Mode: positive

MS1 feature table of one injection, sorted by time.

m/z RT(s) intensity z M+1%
157.014 81 1.6e1 - -
143.037 81 2.1e1 - -
322.584 82 1.0e1 - -
113.967 83 3.4e1 - -
143.960 83 1.6e1 - -
290.141 83 8.1e0 - -
128.955 84 2.6e1 - -
130.970 84 2.6e1 - -
263.021 84 1.2e1 - -
115.040 84 9.1e0 - -
104.056 86 2.6e1 - -
117.935 86 1.1e1 - -
145.934 86 9.1e0 - -
158.966 87 4.1e1 - -
130.057 87 1.7e1 - -
185.013 88 4.3e1 - -
125.025 88 3.9e1 - -
141.020 88 3.0e1 - -
542.079 88 1.8e1 - -
189.044 88 1.0e1 - -
264.961 88 9.1e0 - -
222.067 89 4.6e1 - -
141.023 89 3.3e1 - -
175.029 89 4.9e1 - -
442.981 89 4.2e1 - -
673.181 89 3.8e1 1 40
436.990 89 1.9e1 - -
875.953 89 1.5e1 - -
643.171 89 1.3e1 - -
406.151 90 3.8e1 - -
391.985 90 3.8e1 - -
683.922 90 2.8e1 - -
391.017 90 1.0e1 - -
291.959 90 2.4e1 - -
287.983 91 3.5e1 - -
201.960 91 3.4e1 - -
263.961 91 3.1e1 - -
229.158 92 5.2e1 - -
188.095 92 1.6e1 - -
289.984 92 9.1e0 - -
104.107 93 1.5e1 - -
202.958 93 1.4e1 - -
256.129 94 1.5e1 - -
170.084 94 1.2e1 - -
114.970 94 1.1e1 - -
145.933 94 9.9e0 - -
117.934 95 1.3e1 - -
289.978 95 1.1e1 - -
130.053 96 4.1e1 - -
169.010 96 9.1e0 - -
201.958 97 1.4e1 - -
104.108 97 9.3e0 - -
228.973 97 3.4e1 - -
170.087 98 1.0e1 - -
144.067 98 8.6e0 - -
143.961 98 1.7e1 - -
323.086 100 1.4e1 - -
186.961 101 1.6e1 - -
158.007 104 1.1e1 - -
130.970 105 3.7e1 - -
145.935 105 2.0e1 - -
143.962 106 1.8e1 - -
135.950 107 1.1e1 - -
117.937 107 2.2e1 - -
139.974 107 1.2e1 - -
643.176 108 2.6e1 - -
645.171 109 9.1e0 - -
514.131 110 2.0e1 - -
245.078 110 2.1e1 - -
330.066 111 1.4e1 - -
114.977 111 1.0e1 - -
158.008 111 1.5e1 - -
355.078 113 5.1e1 - -
666.076 113 3.4e1 - -
298.573 113 3.3e1 - -
241.159 113 3.2e1 - -
229.163 113 3.2e1 - -
275.569 113 2.1e1 2 38
148.059 113 1.2e1 - -
524.193 113 1.0e1 - -
346.064 113 4.3e1 - -
189.958 113 3.4e1 - -
213.985 113 3.2e1 - -
119.051 113 3.2e1 - -
152.060 113 1.4e1 - -
471.042 113 1.0e1 - -
275.566 114 1.5e1 2 54
260.162 115 2.8e1 - -
217.957 115 2.6e1 - -
186.959 115 1.4e1 - -
549.232 115 9.0e0 - -
189.129 115 2.3e1 - -
142.055 115 2.2e1 - -
114.971 115 1.3e1 - -
166.089 116 9.3e0 - -
169.015 116 3.2e1 - -
165.057 118 8.5e0 - -
128.958 119 3.3e1 - -
145.932 119 1.5e1 - -
219.137 120 3.3e1 - -
307.088 120 2.5e1 - -
158.007 120 2.1e1 - -
233.155 122 2.7e1 - -
116.074 122 2.6e1 - -
258.146 122 1.7e1 - -
322.086 122 8.6e0 - -
284.103 123 2.7e1 - -
130.973 125 3.2e1 - -
130.049 126 8.4e0 - -
112.017 126 8.1e0 - -
141.963 126 5.2e1 - -
158.009 129 2.2e1 - -
422.116 129 3.5e1 - -
348.080 130 1.1e1 - -
307.082 130 1.1e1 - -
102.014 131 1.2e1 - -
186.963 132 2.4e1 - -
568.142 132 2.3e1 - -
156.975 133 1.2e1 - -
159.966 133 9.1e0 - -
130.010 134 1.0e1 - -
166.089 135 1.3e1 - -
151.098 136 1.7e1 - -
115.967 138 1.1e1 - -
538.133 139 3.5e1 - -
114.974 140 1.2e1 - -
115.971 141 1.5e1 - -
112.016 141 9.1e0 - -
158.004 142 3.3e1 - -
102.017 142 9.1e0 - -
186.962 142 2.6e1 - -
141.056 142 9.1e0 - -
130.970 143 4.8e1 - -
202.957 143 9.1e0 - -
145.934 144 1.5e1 - -
158.008 144 2.9e1 - -
305.124 146 4.3e1 - -
328.207 146 3.2e1 - -
111.990 146 9.5e0 - -
121.089 146 2.0e1 - -
128.952 147 3.7e1 - -
130.010 147 1.1e1 - -
111.021 148 2.1e1 - -
102.015 149 9.1e0 - -
100.510 149 9.1e0 - -
186.960 150 3.0e1 - -
116.075 150 8.6e0 - -
128.954 152 4.6e1 - -
131.053 153 3.2e1 - -
149.061 153 2.3e1 - -
130.014 153 9.1e0 - -
107.052 153 9.0e0 - -
338.105 154 2.3e1 - -
145.932 154 1.1e1 - -
452.174 154 1.7e1 - -
169.984 154 9.0e0 - -
195.126 156 8.1e0 - -
434.158 157 3.7e1 - -
368.100 157 4.3e1 - -
130.972 157 4.2e1 - -
221.090 157 1.5e1 - -
206.051 157 1.4e1 - -
110.019 157 9.1e0 - -
114.974 158 1.3e1 - -
317.187 159 1.1e1 - -
203.140 159 3.6e1 - -
261.042 160 2.9e1 - -
195.127 160 2.5e1 - -
227.104 160 1.6e1 - -
217.109 160 1.4e1 - -
155.036 160 1.2e1 - -
112.015 161 1.0e1 - -
143.965 162 1.3e1 - -
145.938 162 9.8e0 - -
308.100 163 3.5e1 - -
130.010 165 1.0e1 - -
404.149 166 5.0e1 - -
111.980 166 1.2e1 - -
159.970 167 1.2e1 - -
308.092 167 2.4e1 - -
186.960 168 3.0e1 - -
158.007 168 2.3e1 - -
145.933 169 1.2e1 - -
141.962 169 4.3e1 - -
111.023 169 2.1e1 - -
112.962 170 1.5e1 - -
115.967 172 8.1e0 - -
102.017 173 1.0e1 - -
231.169 175 2.6e1 - -
351.074 176 1.3e1 - -
168.070 177 1.6e1 - -
114.973 178 1.6e1 - -
467.077 178 1.1e1 - -
145.056 178 1.1e1 - -
186.961 178 2.8e1 - -
102.015 179 1.0e1 - -
130.009 179 9.0e0 - -
145.937 180 1.9e1 - -
112.963 181 1.2e1 - -
141.962 183 4.3e1 1 12
